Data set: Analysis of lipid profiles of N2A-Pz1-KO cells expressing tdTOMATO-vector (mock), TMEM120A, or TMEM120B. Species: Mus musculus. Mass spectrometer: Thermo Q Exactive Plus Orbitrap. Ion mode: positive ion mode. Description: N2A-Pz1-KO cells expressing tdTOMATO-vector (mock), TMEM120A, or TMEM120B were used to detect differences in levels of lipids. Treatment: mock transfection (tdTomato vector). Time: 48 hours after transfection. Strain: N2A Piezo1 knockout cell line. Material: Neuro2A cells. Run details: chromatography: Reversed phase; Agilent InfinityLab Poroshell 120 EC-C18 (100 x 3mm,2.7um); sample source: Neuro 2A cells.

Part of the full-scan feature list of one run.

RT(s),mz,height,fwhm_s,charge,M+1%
877,692.654,1.5e5,12,-,-
877,668.594,1.3e5,11,-,-
877,888.703,1.2e5,11,-,-
877,716.602,1.1e5,9,-,-
877,653.655,8.3e4,8,-,-
878,790.630,6.3e5,6,-,-
878,850.631,5.8e5,14,-,-
878,742.618,1.7e5,13,1,50
878,622.548,1.5e5,9,-,-
878,734.606,6.6e5,11,-,-
878,825.652,4.0e5,13,-,-
878,834.677,2.6e5,8,1,44
878,509.548,2.1e5,10,-,-
878,732.649,1.8e5,9,-,-
878,595.649,1.6e5,9,-,-
878,520.508,1.5e5,9,-,-
878,594.600,1.3e5,10,-,-
878,565.518,1.3e5,9,-,-
878,795.688,1.2e5,9,-,-
878,530.514,1.1e5,9,-,-
878,785.587,8.0e4,4,-,-
879,644.530,5.0e5,11,-,-
879,667.606,3.4e5,10,-,-
879,635.616,1.8e5,13,-,-
879,709.652,1.4e5,8,-,-
879,736.659,1.4e5,10,-,-
879,746.664,9.8e4,5,-,-
879,795.629,8.2e4,7,-,-
879,601.559,3.1e5,12,-,-
879,722.665,1.5e5,11,-,-
880,508.545,6.1e5,11,-,-
880,620.560,4.6e5,10,1,37
880,552.514,4.4e5,10,-,-
880,621.544,3.7e5,10,-,-
880,650.571,3.1e5,15,1,38
880,593.597,2.8e5,12,-,-
880,853.685,2.2e5,19,-,-
880,609.665,1.4e5,10,-,-
880,693.542,9.6e4,6,-,-
880,751.630,7.7e4,4,-,-
880,837.680,6.2e5,12,1,56
880,735.609,3.7e5,10,-,-
880,878.719,2.8e5,12,1,64
880,670.576,1.5e5,10,1,50
881,596.561,6.5e5,12,-,-
881,634.612,3.8e5,11,-,-
881,814.703,3.2e5,10,-,-
881,969.593,3.1e5,10,1,58
881,826.632,2.5e5,16,-,-
881,794.685,2.1e5,10,-,-
881,541.519,1.3e5,11,-,-
881,821.672,1.2e5,12,-,-
881,537.878,9.7e4,10,-,-
881,646.576,5.8e5,12,1,46
881,852.681,4.0e5,21,-,-
881,904.735,2.9e5,12,1,59
881,506.529,2.9e5,10,1,41
881,539.578,2.9e5,8,-,-
881,627.534,1.5e5,16,-,-
881,630.553,1.1e5,5,-,-
881,591.534,8.9e4,7,-,-
882,360.180,1.9e5,161,-,-
882,983.275,1.3e5,9,-,-
882,562.518,1.3e5,9,-,-
882,934.878,1.2e5,11,-,-
882,831.692,1.2e5,6,-,-
882,523.508,8.5e4,7,-,-
883,988.793,3.0e5,11,-,-
883,640.595,1.8e5,3,-,-
883,640.698,1.1e5,5,-,-
883,403.232,1.1e5,14,-,-
883,610.660,1.0e5,5,-,-
883,892.677,4.6e5,22,-,-
883,597.564,2.9e5,12,-,-
883,605.605,2.3e5,10,-,-
883,567.534,1.6e5,16,-,-
884,554.462,1.7e5,10,-,-
884,604.566,7.6e4,5,-,-
885,822.672,7.0e5,13,1,49
885,841.714,4.1e5,14,1,53
885,867.663,3.4e5,12,-,-
885,531.477,2.8e5,11,1,36
885,744.707,2.2e5,13,1,45
885,1015.812,1.6e5,11,-,-
885,559.552,8.8e4,7,-,-
885,604.602,5.3e5,10,-,-
885,980.276,2.4e5,10,1,94
885,584.561,2.2e5,13,-,-
885,419.351,2.1e5,11,-,-
885,709.717,1.9e5,11,-,-
885,602.571,1.7e5,10,-,-
885,582.629,1.4e5,9,-,-
885,731.560,1.4e5,12,-,-
885,703.573,1.1e5,5,-,-
885,876.646,1.1e5,11,-,-
885,758.722,1.1e5,8,-,-
886,642.603,4.4e5,5,1,60
886,625.679,3.1e5,12,-,-
886,817.686,2.2e5,13,-,-
886,989.796,2.0e5,10,-,-
886,791.671,1.8e5,13,-,-
886,676.586,1.7e5,13,-,-
886,594.508,1.5e5,9,-,-
886,654.638,1.3e5,5,-,-
886,353.174,8.5e4,5,-,-
886,866.660,6.4e5,12,-,-
886,553.458,3.8e5,10,-,-
886,670.610,3.3e5,10,1,53
886,1014.808,2.3e5,9,-,-
886,618.581,2.1e5,10,1,58
886,768.628,1.7e5,11,-,-
886,1040.775,1.2e5,12,-,-
886,832.644,1.2e5,12,-,-
886,948.725,1.2e5,19,-,-
886,590.550,8.8e4,4,-,-
886,882.693,8.4e4,8,-,-
887,476.417,2.9e5,10,-,-
887,750.752,2.3e5,9,-,-
887,734.664,1.0e5,8,-,-
888,828.647,6.7e5,13,1,50
888,680.587,4.8e5,11,-,-
888,676.635,3.6e5,10,1,23
888,558.544,1.9e5,16,-,-
888,315.122,1.6e5,31,-,-
888,748.575,8.5e4,4,-,-
888,700.644,7.0e5,12,-,-
888,853.650,6.6e5,12,-,-
888,790.668,3.4e5,11,-,-
888,684.649,3.4e5,11,1,48
888,657.602,2.5e5,11,1,45
888,854.699,2.4e5,13,-,-
888,629.550,2.2e5,20,1,53
888,744.634,1.3e5,17,-,-
888,812.652,1.1e5,3,-,-
888,756.634,9.6e4,3,-,-
888,785.668,9.6e4,11,-,-
889,597.545,5.6e5,10,1,40
889,816.684,4.3e5,12,-,-
889,669.542,4.0e5,8,1,54
889,601.596,3.6e5,9,1,27
889,749.748,3.4e5,11,-,-
889,758.649,2.7e5,11,-,-
889,622.577,2.7e5,11,1,41
889,918.693,2.1e5,17,1,66
889,698.665,1.9e5,11,1,59
889,848.689,1.9e5,8,-,-
889,696.649,1.3e5,11,-,-
889,693.685,1.2e5,9,-,-
889,647.548,1.1e5,7,-,-
889,589.947,7.7e4,6,-,-
889,735.733,4.4e5,9,1,50
889,714.623,2.7e5,15,1,49
889,642.638,2.2e5,12,-,-
889,705.599,2.1e5,10,1,51
889,723.733,1.5e5,18,-,-
889,647.560,1.4e5,15,-,-
889,658.577,9.7e4,6,-,-
889,1009.852,9.4e4,6,-,-
890,530.464,4.0e5,12,-,-
890,371.315,3.9e5,197,-,-
890,1054.296,1.5e5,12,1,95
890,371.204,1.2e5,109,-,-
890,879.666,1.1e5,13,-,-
890,878.698,1.1e5,13,-,-
890,745.556,9.7e4,7,-,-
890,877.650,8.4e4,7,-,-
890,745.637,7.9e4,5,-,-
890,842.698,7.7e4,5,-,-
890,701.647,3.1e5,12,-,-
890,588.498,2.9e5,9,-,-
890,855.702,1.4e5,15,-,-
890,912.706,1.1e5,7,-,-
890,874.629,7.9e4,6,-,-
891,583.556,3.2e5,11,-,-
891,829.714,2.7e5,13,-,-
891,643.642,1.0e5,8,-,-
891,670.597,1.0e5,8,-,-
891,654.639,9.8e4,4,-,-
891,721.717,8.4e4,8,-,-
891,646.545,4.5e5,10,-,-
891,628.550,3.7e5,10,-,-
891,832.678,3.0e5,12,1,48
891,724.680,1.9e5,10,-,-
891,332.149,1.3e5,60,-,-
891,628.623,9.1e4,6,-,-
891,1013.746,8.1e4,5,-,-
892,623.560,4.6e5,11,1,54
892,1016.824,3.8e5,12,-,-
892,643.595,2.9e5,11,-,-
892,668.654,2.9e5,12,1,52
892,759.653,1.6e5,10,-,-
892,589.501,1.3e5,6,-,-
892,724.736,8.9e4,3,-,-
892,872.636,8.5e4,4,-,-
892,688.643,7.9e4,2,-,-
892,370.201,4.0e5,461,-,-
892,678.602,2.0e5,10,1,58
892,388.341,1.7e5,45,-,-
892,1015.654,1.1e5,9,-,-
892,610.576,8.1e4,6,-,-
